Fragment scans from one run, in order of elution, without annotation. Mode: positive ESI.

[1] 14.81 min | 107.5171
strong (>30%): 86.007 95.010
medium (5-30%): 86.100 87.003 88.946 89.907 96.006 97.007 98.012

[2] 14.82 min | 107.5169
strong (>30%): 86.005 95.011
medium (5-30%): 77.000 88.993 90.943 94.895 95.033 95.128 96.010 96.981 97.007 97.946 98.015 98.934 104.017

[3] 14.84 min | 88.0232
strong (>30%): 77.999 86.007
medium (5-30%): 81.935 86.030

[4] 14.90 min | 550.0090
strong (>30%): 526.995
medium (5-30%): 115.958 133.969 247.933 526.007 527.496 527.998 538.503 539.010
weak (<5%): 131.976 134.972 151.979 245.937 321.928 463.078 537.004 538.464 539.502

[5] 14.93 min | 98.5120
strong (>30%): 87.004 96.009
medium (5-30%): 95.011
weak (<5%): 90.946 97.010

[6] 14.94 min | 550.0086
strong (>30%): 526.993
medium (5-30%): 113.961 115.960 133.969 151.979 526.001 527.490 538.499
weak (<5%): 131.974 453.948 470.989 525.958 528.990 536.009 537.503

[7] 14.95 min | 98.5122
strong (>30%): 87.004 96.010
medium (5-30%): 86.005 90.947 95.011

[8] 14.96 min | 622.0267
strong (>30%): 622.029
medium (5-30%): 142.966 146.967 212.918 244.923 266.932 287.944 288.929 289.946 290.925 308.957 329.966 393.968 413.972 512.734 521.219 533.147 541.037 570.515 584.236
weak (<5%): 167.961 182.972 245.931 269.928 270.984 311.952 365.213 543.211

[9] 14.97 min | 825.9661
strong (>30%): 825.965
medium (5-30%): 263.905 337.900 467.930 581.931 582.929 693.950
weak (<5%): 156.993 175.990 245.888 246.919 317.937 339.898 357.915 358.931 448.041 449.921 471.918 545.952 561.932 563.880 583.944 695.948 711.583 741.575 771.115 790.503 822.026

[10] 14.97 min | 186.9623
strong (>30%): 128.951 136.953 145.929 153.955 163.944 181.951
medium (5-30%): 91.956 113.967 114.971 117.937 117.979 118.945 118.971 119.950 119.976 123.943 131.973 135.939 142.964 146.930 146.962 154.965 157.958 159.970 164.970 179.963 183.968 184.971

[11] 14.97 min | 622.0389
strong (>30%): 622.032
medium (5-30%): 148.963 174.015 188.930 204.977 206.895 227.917 241.956 246.919 247.934 287.946 288.926 289.881 309.897 329.964 331.953 349.951 393.982 395.974 406.962 475.989 489.178 517.442 522.358 565.709 566.684 584.315 588.681

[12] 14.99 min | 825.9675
strong (>30%): 825.965
medium (5-30%): 263.904 337.895 357.909 581.919 693.959
weak (<5%): 212.913 245.893 247.931 265.898 272.937 317.936 331.980 339.899 427.905 447.913 449.927 451.908 469.915 470.910 471.925 523.954 582.907 582.949 695.925 763.109 789.983 823.016

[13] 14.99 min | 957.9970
strong (>30%): 957.996
medium (5-30%): 230.968 270.914 339.935 357.910 446.925 470.962 473.964 477.969 490.906 545.952 581.913 601.947 609.888 677.990 691.961 693.949 713.110 713.976 714.961 825.959 826.025 826.204 841.175 860.993 863.977 886.333 893.740

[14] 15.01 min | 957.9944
strong (>30%): 713.949 957.997
medium (5-30%): 263.012 266.955 355.927 364.934 469.932 518.923 596.682 601.940 691.961 715.861 737.585 748.556 762.200 789.974 805.915 805.976 815.545 825.970 827.985 833.295 834.606 841.090 852.167 858.499 874.330 885.476

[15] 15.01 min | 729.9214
strong (>30%): 729.921
medium (5-30%): 213.921 261.839 263.904 265.900 279.880 281.870 282.853 305.920 335.904 353.919 371.879 373.871 485.897 486.885 580.400 615.916 619.658 626.006 628.668 630.993 662.977 666.632 667.092 677.813 678.454 685.630 688.581

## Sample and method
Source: Citrus sinensis
Acquired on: maXis 4G
Study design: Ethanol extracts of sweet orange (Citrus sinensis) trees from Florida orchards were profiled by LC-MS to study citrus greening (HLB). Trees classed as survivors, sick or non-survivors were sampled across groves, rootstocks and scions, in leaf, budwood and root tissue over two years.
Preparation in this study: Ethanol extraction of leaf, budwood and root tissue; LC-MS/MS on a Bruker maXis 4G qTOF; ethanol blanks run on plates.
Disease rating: 1
Strain: Parson Brown scion
Material: Leaf
Health: Survivor
Extract: ethanol
Setting: orchard grove
Genotype: rootstock Sour Orange
Dataset: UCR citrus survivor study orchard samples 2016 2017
